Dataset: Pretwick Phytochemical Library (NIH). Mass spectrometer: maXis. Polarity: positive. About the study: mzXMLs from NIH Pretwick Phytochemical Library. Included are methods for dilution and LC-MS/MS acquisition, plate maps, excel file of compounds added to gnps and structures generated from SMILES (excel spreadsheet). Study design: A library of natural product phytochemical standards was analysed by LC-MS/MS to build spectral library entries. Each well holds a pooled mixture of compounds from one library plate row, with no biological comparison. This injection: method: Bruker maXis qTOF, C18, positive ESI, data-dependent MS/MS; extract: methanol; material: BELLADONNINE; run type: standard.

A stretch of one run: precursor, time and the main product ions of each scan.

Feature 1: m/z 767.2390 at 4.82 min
strong (>30%): 384.251
medium (5-30%): 489.835 453.817 445.852 386.250 385.261 385.098 382.256 366.023 362.865 329.286 325.889 281.850 275.052 242.027 204.967 176.033 175.151 165.117 164.107 135.081 105.065

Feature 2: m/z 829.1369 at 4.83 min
strong (>30%): 448.171 447.176 446.172
medium (5-30%): 449.169 226.025
weak (<5%): 447.095 445.163 444.163 414.181 407.248 390.341 368.082 339.256 336.219 330.033 267.793 244.044 235.056 214.132 211.001 148.073 107.969

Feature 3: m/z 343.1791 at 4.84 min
strong (>30%): 240.232 183.172
medium (5-30%): 341.176 242.238 241.786 241.238 214.919 183.812 171.927 109.099 95.085
weak (<5%): 202.794

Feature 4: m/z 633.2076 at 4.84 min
strong (>30%): 406.233
medium (5-30%): 563.378 483.312 430.860 430.137 408.241 407.234 406.658 406.350 405.984 393.004 342.173 301.902 250.173 186.838 186.090 186.034 165.104 164.103 144.893 138.896 122.056

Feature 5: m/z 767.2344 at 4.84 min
strong (>30%): 385.258 384.253
medium (5-30%): 386.267 164.106 135.081
weak (<5%): 688.721 538.392 419.093 387.262 383.677 376.059 327.152 319.088 215.100 203.137 189.152 163.864 136.079 133.091 106.979 105.075 104.084

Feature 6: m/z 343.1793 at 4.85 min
strong (>30%): 241.231 240.231
medium (5-30%): 301.882 242.926 242.244 240.729 225.077 190.927 183.178 174.992 173.046 95.091
weak (<5%): 314.152

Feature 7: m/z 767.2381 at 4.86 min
strong (>30%): 384.251 135.079
medium (5-30%): 707.579 490.762 477.732 423.170 407.273 406.217 387.266 385.255 384.907 383.117 381.887 347.960 337.990 336.896 324.745 308.299 203.799 165.111 164.111 107.963

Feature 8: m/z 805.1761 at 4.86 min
strong (>30%): 659.711 578.673 457.165 434.885 425.322 423.213 422.222 422.206 421.284 408.241 406.228 386.272 384.234 378.848 350.891 304.060 302.338 262.930 251.169 222.929 189.977
medium (5-30%): 435.761

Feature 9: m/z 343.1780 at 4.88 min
strong (>30%): 331.211 240.233
medium (5-30%): 323.230 270.919 246.888 241.239 227.103 223.081 186.920

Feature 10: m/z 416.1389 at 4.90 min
strong (>30%): 135.080
medium (5-30%): 401.155 399.259 398.285 398.250 377.775 377.137 272.885 262.953 249.176 203.146 197.968 174.907 164.121 162.088 161.134 147.077 136.086 133.103 132.074 130.901 109.104

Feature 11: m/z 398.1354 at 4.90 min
strong (>30%): 308.089 178.121 135.080 105.071
medium (5-30%): 396.179 360.251 328.100 327.674 302.290 297.173 265.891 179.134 169.216 149.092 106.069 98.091
weak (<5%): 244.094

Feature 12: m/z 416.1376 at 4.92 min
strong (>30%): 164.108 135.082
medium (5-30%): 400.270 399.275 398.292 358.787 235.172 219.077 195.918 187.111 165.112 161.132 157.097 152.104 148.080 146.106 136.086 132.970 120.057 105.071 104.057 103.057

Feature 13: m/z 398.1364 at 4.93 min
strong (>30%): 355.882 343.999 247.120 225.866 179.918 178.121 137.906 135.081 128.963 121.047
medium (5-30%): 320.847 252.148 167.056 136.079 105.069
weak (<5%): 336.267

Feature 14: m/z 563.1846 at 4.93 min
strong (>30%): 561.453 561.367 523.293 505.760 502.672 475.365 437.954 337.101 306.056 296.004 293.343 288.921 282.921 275.000 271.253 255.115 251.172 242.083 222.804 205.119 175.949 164.109

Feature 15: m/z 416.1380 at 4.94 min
strong (>30%): 164.107 136.083 135.080
medium (5-30%): 398.268 384.247 346.375 323.232 275.033 270.961 253.077 247.160 179.112 152.103 147.118 145.997 137.084 132.087 128.952 117.056 114.118 106.073 105.070

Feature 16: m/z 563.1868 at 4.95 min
strong (>30%): 561.353 428.998 416.822 310.918
medium (5-30%): 561.268 560.810 560.292 479.199 476.818 460.831 444.260 390.392 369.917 356.885 336.144 290.842 252.881 249.173 243.140 227.129 203.052 160.997

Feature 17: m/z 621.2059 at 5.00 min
strong (>30%): 619.424 619.355 619.072 617.326 566.121 550.401 546.086 473.162 457.871 450.829 430.823 429.283 427.903 421.774 394.307 383.904 380.833 361.865 292.252 289.950 204.905 202.967

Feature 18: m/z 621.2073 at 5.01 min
strong (>30%): 619.374 599.189 577.772 560.155 551.344 505.329 492.738 481.458 480.821 480.493 447.290 409.142 388.962 382.330 342.884 340.919 334.846 327.879 320.953 317.909 242.957 213.119

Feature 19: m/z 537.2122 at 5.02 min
strong (>30%): 535.330 527.096 518.962 464.817 433.188 424.238 406.246 369.052 352.858 343.168 327.177 306.877 250.179 249.066 234.824 225.934 225.019 210.969 194.036
medium (5-30%): 333.322 288.948

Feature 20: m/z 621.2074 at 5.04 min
strong (>30%): 616.865 564.374 562.504 556.957 527.398 511.666 506.923 506.206 488.906 488.853 442.061 440.234 429.279 406.485 406.381 368.827 356.900 334.904 331.203 184.033 155.070 111.035

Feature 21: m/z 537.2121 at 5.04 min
strong (>30%): 516.155 481.096 399.199 392.444 389.858 376.318 374.848 369.202 354.872 322.053 283.034 229.074 161.131 151.150 107.967 99.038
medium (5-30%): 535.325 497.188 374.956 159.870

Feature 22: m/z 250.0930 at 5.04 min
strong (>30%): 250.090 234.955 220.085 196.063 195.973 192.084 191.069 186.930 110.003 109.880
medium (5-30%): 185.998

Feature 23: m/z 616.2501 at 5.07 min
strong (>30%): 579.333 529.008 514.835 473.781 471.751 457.164 416.846 387.100 379.122 377.999 332.007 306.059 278.190 250.173 149.021 132.983 131.062 128.954 107.973
medium (5-30%): 603.439 192.926 170.973

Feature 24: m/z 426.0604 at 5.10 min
strong (>30%): 424.332 387.230 296.202 282.097 277.109 276.112 275.088 254.926 237.193 235.047 212.020 195.105 135.083 123.068 105.063
medium (5-30%): 424.300 365.893 365.231 362.293 170.991 147.074 107.963

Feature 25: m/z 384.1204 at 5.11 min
strong (>30%): 266.924 194.911 164.105 135.082 105.071 101.953
medium (5-30%): 360.916 300.862 287.094 286.073 258.946 252.919 252.815 234.193 226.895 222.115 197.037 137.016 135.103 116.063 106.073 104.116

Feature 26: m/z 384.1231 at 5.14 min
strong (>30%): 135.081 107.086 105.071
medium (5-30%): 314.833 279.028 264.883 236.174 228.999 181.089 172.092 161.126 136.081 107.971
weak (<5%): 252.900

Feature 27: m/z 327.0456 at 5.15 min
strong (>30%): 203.102 203.027 180.990 173.057 171.067 164.083 163.077 161.096 148.048 146.079 137.058 133.052 132.060 128.065 107.051 105.070 104.058
medium (5-30%): 187.074 161.061 149.060 145.064 98.984

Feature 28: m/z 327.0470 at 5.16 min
strong (>30%): 164.083 163.079 149.061 135.076 131.054 115.056 107.050
medium (5-30%): 175.070 167.028 160.081 159.079 146.077 141.074 137.060 128.061 117.071 116.060 109.058 107.967 104.060 103.054 97.918

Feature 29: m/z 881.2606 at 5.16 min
strong (>30%): 538.399 537.394
medium (5-30%): 591.865 543.146 540.386 539.469 539.416 537.492 508.551 451.281 443.364 386.145 368.149 367.204 367.148 350.347 310.886 228.954 217.087 187.072 161.028 135.001

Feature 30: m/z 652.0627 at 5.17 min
strong (>30%): 517.110 457.850 382.832 368.153 367.146 359.258 308.123 283.996 277.305 227.135 172.039 135.011
medium (5-30%): 566.126 565.117 371.289 326.907 309.129 308.236 307.104 294.943 167.007 107.963
